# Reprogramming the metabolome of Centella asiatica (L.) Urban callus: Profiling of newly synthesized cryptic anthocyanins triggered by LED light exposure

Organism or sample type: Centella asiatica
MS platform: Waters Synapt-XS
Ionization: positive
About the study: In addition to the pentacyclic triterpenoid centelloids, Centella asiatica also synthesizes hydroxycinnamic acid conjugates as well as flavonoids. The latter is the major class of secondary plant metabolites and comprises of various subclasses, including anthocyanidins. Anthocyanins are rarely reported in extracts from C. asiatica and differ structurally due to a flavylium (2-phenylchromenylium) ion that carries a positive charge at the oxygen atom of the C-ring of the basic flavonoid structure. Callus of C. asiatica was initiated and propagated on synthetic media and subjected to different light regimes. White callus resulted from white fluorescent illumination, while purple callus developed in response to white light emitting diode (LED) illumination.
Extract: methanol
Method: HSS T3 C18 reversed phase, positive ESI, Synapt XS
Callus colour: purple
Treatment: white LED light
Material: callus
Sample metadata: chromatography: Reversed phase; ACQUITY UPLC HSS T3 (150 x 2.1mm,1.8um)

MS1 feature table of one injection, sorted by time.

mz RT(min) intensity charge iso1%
342.134 12.81 3.5e2 - -
243.307 12.81 2.4e2 - -
297.269 12.81 2.3e2 - -
301.094 12.81 2.0e2 - -
174.143 12.82 3.0e2 - -
337.307 12.82 2.2e2 - -
280.122 12.82 3.8e2 - -
224.148 12.82 3.4e2 - -
255.183 12.82 2.4e2 - -
207.143 12.82 2.0e2 - -
317.321 12.82 1.9e2 - -
359.272 12.83 4.2e2 - -
281.274 12.84 2.0e2 - -
354.317 12.84 4.6e2 - -
194.135 12.84 2.4e2 - -
281.269 12.84 2.0e2 - -
359.268 12.85 3.2e2 - -
337.257 12.85 2.2e2 - -
279.254 12.86 2.0e2 - -
337.270 12.86 2.9e2 - -
187.143 12.87 3.8e2 - -
297.268 12.87 3.0e2 - -
248.189 12.87 2.9e2 - -
319.249 12.87 2.9e2 - -
170.113 12.87 2.2e2 - -
342.134 12.89 1.9e2 - -
337.304 12.89 1.9e2 - -
224.146 12.89 3.1e2 - -
281.269 12.90 2.0e2 - -
337.269 12.91 2.1e2 - -
351.245 12.91 2.2e2 - -
298.299 12.92 3.8e2 - -
280.286 12.92 2.7e2 - -
319.246 12.92 2.4e2 - -
207.147 12.92 1.8e2 - -
575.552 12.92 1.8e2 - -
248.192 12.93 3.0e2 - -
319.251 12.94 3.1e2 - -
248.189 12.94 3.0e2 - -
449.311 12.94 2.4e2 - -
